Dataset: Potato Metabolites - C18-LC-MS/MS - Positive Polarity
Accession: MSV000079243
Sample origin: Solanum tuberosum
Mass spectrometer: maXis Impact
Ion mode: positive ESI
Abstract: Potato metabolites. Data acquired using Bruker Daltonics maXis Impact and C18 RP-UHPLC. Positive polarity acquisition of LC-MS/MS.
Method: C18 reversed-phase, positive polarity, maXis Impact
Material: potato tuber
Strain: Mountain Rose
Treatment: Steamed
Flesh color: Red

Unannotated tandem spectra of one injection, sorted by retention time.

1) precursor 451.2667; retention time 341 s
mz: 85.029,121.099,126.129,127.042,129.053,145.101,147.117,157.100,197.131,253.195,254.199,271.207,396.325,414.336,415.340,416.344
height: 100,37,41,32,74,30,39,66,33,155,63,159,84,999,365,57

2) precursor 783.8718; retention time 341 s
mz: 86.096,102.053,129.062,129.103,136.075,147.078,183.117,183.149,201.057,201.122,205.099,212.102,212.144,223.069,230.118,233.095,240.098,241.082,244.131,258.108,297.112,343.148,371.138,375.223,389.145,392.146,455.162,472.185,488.168,489.178,490.193,504.290,539.275,539.776,650.226,780.373
height: 213,331,616,788,247,548,201,253,271,329,329,425,223,191,201,319,915,261,191,915,223,247,720,225,213,211,205,335,999,195,225,221,359,223,546,217

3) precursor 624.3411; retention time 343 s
mz: 129.054,255.209,383.331,384.336,393.969,401.342,413.977,415.971,455.987,475.994,477.988,540.006,558.016,622.028
height: 37,34,95,33,32,40,33,35,35,41,64,152,52,999

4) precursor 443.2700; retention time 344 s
mz: 129.055,398.343,399.345,400.348
height: 31,999,258,38

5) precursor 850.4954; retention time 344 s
mz: 850.498
height: 999

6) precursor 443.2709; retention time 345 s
mz: 85.029,398.342,399.345,400.348
height: 31,999,303,37

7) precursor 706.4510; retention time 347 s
mz: 704.431,706.451
height: 9,999

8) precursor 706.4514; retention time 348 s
mz: 704.441,706.451
height: 11,999

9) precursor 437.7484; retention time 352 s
mz: 83.053,85.028,98.098,104.051,111.043,129.054,131.083,239.090,398.341,399.343,400.354
height: 47,67,61,32,50,84,37,39,999,325,94

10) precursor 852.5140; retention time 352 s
mz: 850.494,852.514
height: 5,999

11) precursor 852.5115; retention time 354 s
mz: 850.493,852.511
height: 7,999

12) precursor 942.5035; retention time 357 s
mz: 120.079,129.102,173.128,201.124,202.125,217.134,218.150,219.152,230.076,242.185,245.128,315.165,331.232,344.196,359.118,430.192,463.269,478.301,491.264,504.287,580.288,580.777,604.351,654.320,703.352,703.850,802.349,821.492,822.490,841.948,842.436,843.440,938.509,939.508,940.520,942.502
height: 151,321,203,236,44,85,321,79,67,62,140,43,117,118,72,50,47,130,87,47,85,44,46,50,58,67,43,122,51,76,49,54,91,135,60,999

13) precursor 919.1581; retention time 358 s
mz: 97.028,127.041,131.087,136.078,145.049,157.101,159.114,163.060,171.114,183.148,187.072,187.146,195.175,199.178,211.145,213.165,241.198,253.196,255.212,257.227,260.162,273.221,286.139,297.190,300.152,325.111,325.185,365.318,383.330,384.333,401.340,402.345,527.375,545.381,546.382,919.160
height: 52,33,35,79,91,38,31,69,55,88,34,51,36,35,71,61,38,41,136,74,37,39,40,34,36,47,50,91,999,157,183,41,39,171,34,274

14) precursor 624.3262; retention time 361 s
mz: 120.081,129.101,173.128,217.134,245.128,344.197,393.971,413.977,455.988,475.994,477.989,540.006,541.008,558.018,622.029
height: 31,40,71,41,52,34,49,32,35,56,60,174,36,38,999

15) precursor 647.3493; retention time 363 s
mz: 84.082,120.080,121.083,129.101,152.143,157.105,166.087,167.088,172.115,186.127,217.133,218.138,219.148,225.167,233.164,235.108,245.129,246.129,263.106,265.152,266.156,341.267,344.198,369.259,442.314,470.306,471.308,569.375,576.808,577.301,585.807,586.308,586.814,636.843,645.345,645.847
height: 196,999,273,792,163,233,627,150,159,161,973,201,161,218,223,196,794,226,153,291,193,170,241,388,153,358,153,156,231,201,330,367,236,169,163,150

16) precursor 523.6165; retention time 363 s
mz: 84.079,85.084,86.098,97.026,110.078,120.081,129.102,136.077,198.126,201.123,207.178,209.097,217.079,217.133,218.151,219.150,222.125,233.164,235.105,240.130,242.182,244.125,245.129,246.131,247.141,317.222,331.231,344.197,354.653,385.213,463.276,470.194,471.187,488.204,489.203,491.262
height: 213,172,601,156,146,558,999,201,208,232,153,172,412,836,393,393,153,151,249,225,146,240,860,290,326,156,216,505,170,163,194,285,220,266,206,156

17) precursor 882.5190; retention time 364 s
mz: 84.080,86.113,101.066,116.066,120.077,120.106,129.101,136.075,163.054,169.094,181.135,187.140,197.126,213.094,217.133,218.148,219.147,228.138,233.168,245.127,265.148,271.059,297.199,344.196,356.153,486.273,491.253,500.264,678.430,734.066,799.398,845.484,858.362,879.466,880.505,882.519
height: 14,16,17,15,21,14,48,36,14,25,16,16,23,19,17,23,15,18,17,20,21,26,14,18,15,15,15,15,14,14,15,16,14,17,49,999

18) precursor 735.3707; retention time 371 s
mz: 86.095,116.072,120.079,129.101,136.075,147.043,166.087,173.140,214.116,217.133,218.136,226.117,245.129,246.130,247.150,263.099,265.154,266.152,272.126,344.195,345.199,358.215,410.701,412.216,452.233,459.724,468.239,473.225,504.282,509.277,529.776,589.798,603.303,622.029,625.360,701.307
height: 153,143,280,306,104,101,420,101,150,470,133,162,999,109,147,104,298,115,108,341,105,133,125,114,122,109,121,169,118,341,136,108,99,232,99,159

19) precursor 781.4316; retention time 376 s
mz: 84.082,129.102,133.060,195.112,200.106,207.115,212.139,215.137,216.136,235.109,244.092,260.198,306.143,315.129,329.208,338.214,347.229,356.227,357.171,357.227,383.189,418.263,453.283,539.793,540.296,565.329,595.309,596.327,623.364,631.859,652.370,696.371,722.418,723.367,760.400,781.435
height: 322,903,240,362,278,295,430,261,274,226,441,299,234,236,253,355,472,999,341,433,261,372,242,447,232,295,416,357,226,282,452,240,481,447,269,401

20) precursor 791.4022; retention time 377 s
mz: 86.098,120.081,129.101,136.075,166.086,167.087,199.108,217.132,218.134,245.127,246.130,263.104,265.154,316.198,344.194,345.202,358.210,376.189,504.278,509.271,510.279
height: 189,755,342,525,684,189,140,723,252,999,291,132,759,127,388,140,150,128,175,710,201

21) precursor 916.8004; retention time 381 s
mz: 129.099,130.086,147.111,159.077,187.074,227.172,228.134,246.093,260.198,261.090,301.113,373.283,487.323,530.235,530.737,539.238,574.757,575.255,616.366,631.779,632.280,632.776,673.388,674.394,697.302,753.309,761.822,762.323,772.454,773.464,818.360,818.857,874.907,883.484,900.514,901.511
height: 321,202,254,287,248,186,404,294,260,293,334,221,195,327,190,247,281,212,202,206,197,209,999,350,305,283,466,234,518,245,246,197,270,200,553,586

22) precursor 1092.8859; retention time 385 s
mz: 147.111,226.083,244.094,246.092,260.196,261.091,269.126,297.117,315.130,410.198,428.210,487.324,511.262,617.366,673.388,674.391,772.456,773.455,895.915,896.915,900.511,901.517,961.420,961.928,999.582,1000.589,1025.955,1026.448,1026.951,1073.994,1074.980,1082.488,1082.988,1083.484,1087.544,1092.882
height: 299,185,442,200,307,251,227,260,955,197,237,334,214,179,652,228,436,488,269,204,699,319,205,405,999,237,248,264,220,191,221,254,215,195,191,254

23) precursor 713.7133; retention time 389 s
mz: 86.095,102.054,110.067,120.080,121.084,183.113,213.090,216.095,229.119,230.119,241.081,244.092,245.094,247.127,248.140,258.107,259.067,261.162,276.133,285.136,326.172,327.165,343.212,357.177,358.135,375.187,376.185,389.217,405.173,426.240,440.212,511.310,518.262,635.351,666.278,683.297
height: 261,251,191,805,353,348,335,269,976,243,466,999,214,214,311,390,196,235,570,280,562,212,228,337,361,337,225,196,387,217,296,256,196,194,282,248

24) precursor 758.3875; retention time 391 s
mz: 84.044,118.084,120.080,134.043,163.075,183.113,183.145,197.091,212.101,213.159,214.118,215.100,226.085,229.117,230.117,233.166,240.099,241.081,244.094,247.125,258.110,276.135,277.135,326.172,343.161,357.177,358.138,375.187,376.188,396.273,397.247,406.179,425.243,440.215,457.206,522.255
height: 285,194,999,166,182,477,190,160,162,170,296,165,158,655,261,167,179,348,337,307,446,552,197,602,208,449,182,353,159,174,194,167,326,182,236,239

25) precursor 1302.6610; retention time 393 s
mz: 147.046,211.145,244.093,258.115,326.173,425.237,425.284,550.286,551.240,552.249,569.255,570.262,623.305,635.333,650.311,651.295,652.309,668.323,669.316,683.331,685.394,734.402,781.401,782.405,783.423,928.474,929.476,1056.542,1057.541,1059.576,1185.571,1187.586,1285.620,1299.308,1299.674,1302.667
height: 179,187,360,204,493,416,201,187,256,190,374,294,206,311,391,253,176,900,311,193,206,289,583,371,242,487,350,325,204,366,297,176,204,176,193,999

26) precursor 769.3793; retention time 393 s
mz: 101.069,118.084,120.081,165.102,169.098,183.112,197.094,213.086,214.118,229.118,230.115,233.164,240.099,241.081,244.093,247.132,258.108,259.108,261.158,276.133,277.137,326.168,327.175,343.161,357.178,358.143,375.188,389.216,405.177,425.236,440.210,457.207,458.205,522.252,554.256,635.336
height: 299,329,999,267,214,587,275,285,654,908,290,301,187,187,377,197,501,360,226,643,191,648,234,320,591,290,386,273,195,266,241,440,195,324,194,265

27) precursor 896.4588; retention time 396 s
mz: 118.087,120.080,165.102,194.117,229.117,230.116,247.130,258.109,276.134,293.188,303.169,326.170,340.171,357.176,358.159,375.191,376.185,389.225,405.174,415.205,425.244,487.234,502.240,502.749,511.244,511.750,518.257,522.253,529.769,551.776,608.830,617.311,635.340,648.298,650.312,678.303
height: 250,699,298,271,749,307,277,690,999,252,238,669,267,862,475,598,269,282,603,298,353,480,496,273,451,277,269,380,267,367,373,246,342,330,265,807

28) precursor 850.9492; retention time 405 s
mz: 98.019,116.069,120.080,129.101,132.077,136.077,157.097,167.060,171.111,172.076,183.112,187.149,202.109,215.142,229.117,233.163,237.120,238.115,244.103,258.105,272.161,276.135,326.175,335.176,343.173,343.203,357.178,375.194,437.188,437.221,504.242,527.274,542.186,655.605,666.287,847.909
height: 289,508,999,688,300,546,382,360,306,322,502,300,339,459,595,300,317,410,328,333,328,568,415,300,366,284,480,508,306,300,284,289,300,311,284,480

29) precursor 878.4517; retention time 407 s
mz: 107.963,115.084,116.071,120.091,156.078,169.084,176.073,177.101,183.117,213.089,216.100,229.144,240.240,243.142,256.140,257.082,258.771,280.012,340.200,374.072,390.287,408.136,489.969,542.321,615.371,643.393,663.612,673.338,689.746,733.354,738.928,805.346,819.139,851.927,855.505,878.452
height: 76,84,92,101,71,85,71,95,68,71,73,92,70,82,95,92,73,82,71,71,76,74,76,73,79,73,70,73,87,77,71,74,71,70,73,999

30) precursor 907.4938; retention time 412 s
mz: 118.085,120.079,165.102,183.114,185.126,186.132,214.087,216.116,229.118,230.114,241.081,244.090,247.129,258.107,261.157,276.132,298.213,326.175,357.174,358.132,358.168,369.286,375.187,405.176,425.239,457.202,522.258,523.256,540.285,540.790,590.325,635.339,640.373,646.859,683.295,754.413
height: 668,907,486,592,661,274,292,295,909,299,274,308,369,470,306,999,623,526,779,428,335,324,391,693,344,295,508,279,387,367,425,313,277,299,353,605

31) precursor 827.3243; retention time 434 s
mz: 102.107,110.066,114.056,120.078,129.102,137.075,143.114,157.061,175.117,177.105,203.051,204.063,205.096,217.146,228.143,234.152,237.123,302.080,345.169,364.125,392.140,425.157,425.288,426.163,427.161,435.180,455.150,494.994,520.780,622.325,634.366,635.859,637.570,758.349,795.866,824.154
height: 101,110,97,211,171,127,97,103,108,132,116,154,147,97,97,97,154,121,97,114,112,999,108,277,259,101,105,127,112,101,138,99,134,123,143,103

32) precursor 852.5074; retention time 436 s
mz: 98.092,115.050,116.068,120.080,129.100,131.153,136.079,142.126,183.114,188.108,203.052,203.086,205.134,228.134,286.118,287.089,434.129,447.185,457.205,458.217,466.791,469.217,516.931,525.196,571.637,665.170,742.401,766.029,767.301,819.702,822.163,826.845,849.936,850.489,852.508
height: 69,55,153,92,82,51,95,57,59,55,67,96,59,51,53,59,57,53,96,59,52,53,55,54,58,60,53,52,64,62,55,60,77,114,999

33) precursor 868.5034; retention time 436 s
mz: 110.070,120.081,138.055,140.950,141.068,155.111,186.180,187.103,200.141,204.093,210.053,216.118,218.137,244.133,249.089,318.668,365.100,388.235,401.161,414.176,424.858,531.851,580.801,581.956,591.086,635.829,658.867,718.691,751.793,797.067,811.785,834.202,839.436,851.995,866.537,868.498
height: 114,131,109,185,106,104,116,111,136,228,114,119,99,101,230,119,124,168,109,126,114,121,116,114,109,141,148,99,114,104,111,104,99,134,131,999

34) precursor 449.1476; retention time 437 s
mz: 83.048,84.040,110.112,113.068,121.027,132.094,136.074,147.121,150.929,151.020,153.023,161.144,163.013,175.015,196.116,215.021,227.053,227.090,230.042,259.135,266.981,272.996,283.104,294.993,300.985,337.022,338.023,339.021,340.363,340.390,341.279,351.082,351.768,351.872,393.086,394.091
height: 130,117,80,77,166,101,166,243,84,71,101,96,243,78,88,100,105,69,80,71,78,86,73,78,80,999,96,149,78,73,69,78,86,71,628,121

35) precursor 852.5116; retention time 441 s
mz: 106.052,116.069,119.054,120.080,136.074,143.116,162.059,167.117,173.097,183.148,200.139,263.160,308.141,318.150,318.995,335.052,348.821,409.165,413.828,425.152,619.362,661.309,677.410,736.409,740.745,756.412,769.434,783.056,803.654,807.994,809.883,820.932,823.646,836.461,850.483,852.511
height: 81,335,81,185,115,90,113,81,88,85,81,99,92,102,90,88,90,106,86,81,88,83,92,85,88,95,92,83,90,85,113,85,83,83,287,999

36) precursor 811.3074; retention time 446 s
mz: 130.089,177.102,187.149,237.117,409.162,410.165,425.135,425.212,426.138,427.136,724.915
height: 32,44,34,36,85,35,999,46,303,154,35

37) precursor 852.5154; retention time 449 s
mz: 84.083,116.069,120.083,121.089,129.060,142.060,145.052,176.058,187.143,190.104,202.083,209.123,213.049,215.136,217.132,231.099,287.140,291.163,312.853,365.091,372.939,409.160,498.292,534.827,537.198,543.873,560.327,598.214,599.240,645.023,680.898,704.958,775.529,794.917,825.531,852.514
height: 79,232,150,66,60,56,96,69,65,55,58,55,53,57,69,62,53,53,62,58,57,67,67,55,62,56,57,72,55,63,75,56,53,66,75,999

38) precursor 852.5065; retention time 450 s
mz: 86.097,88.041,107.087,116.071,119.049,120.078,132.088,136.074,143.120,148.039,178.079,199.110,200.015,202.036,204.064,215.151,217.129,228.112,240.136,243.146,342.184,379.142,411.373,433.889,448.472,475.891,501.470,603.282,609.304,616.308,812.851,816.643,844.474,850.493,850.778,852.506
height: 77,77,70,116,66,110,58,71,94,99,55,76,67,54,58,82,69,58,53,64,66,59,53,60,57,55,58,60,54,60,53,53,69,80,55,999

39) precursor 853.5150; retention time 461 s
mz: 87.054,116.068,120.081,123.046,135.097,136.074,159.096,162.979,169.115,186.087,199.180,212.110,228.017,240.129,248.079,254.141,261.043,263.206,311.213,342.187,386.159,488.302,509.113,520.690,626.553,654.287,681.640,690.013,704.387,742.310,753.260,833.427,849.427,850.503,851.514,853.506
height: 142,139,262,136,157,204,136,170,130,148,163,154,126,136,126,191,145,139,151,157,136,151,133,160,139,160,126,142,188,126,126,173,139,237,148,999

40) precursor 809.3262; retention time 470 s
mz: 116.067,120.115,149.071,175.012,183.151,197.126,201.118,235.142,274.084,284.994,306.133,328.259,346.167,365.103,388.213,407.155,409.173,410.190,421.241,423.142,424.143,425.148,425.296,426.151,457.056,480.129,494.146,502.561,524.863,542.293,621.031,684.867,699.704,742.353,748.324,792.739
height: 52,41,44,38,40,40,39,41,40,45,39,39,41,42,42,45,95,55,53,999,271,370,46,83,41,38,39,41,39,50,46,45,51,38,39,39
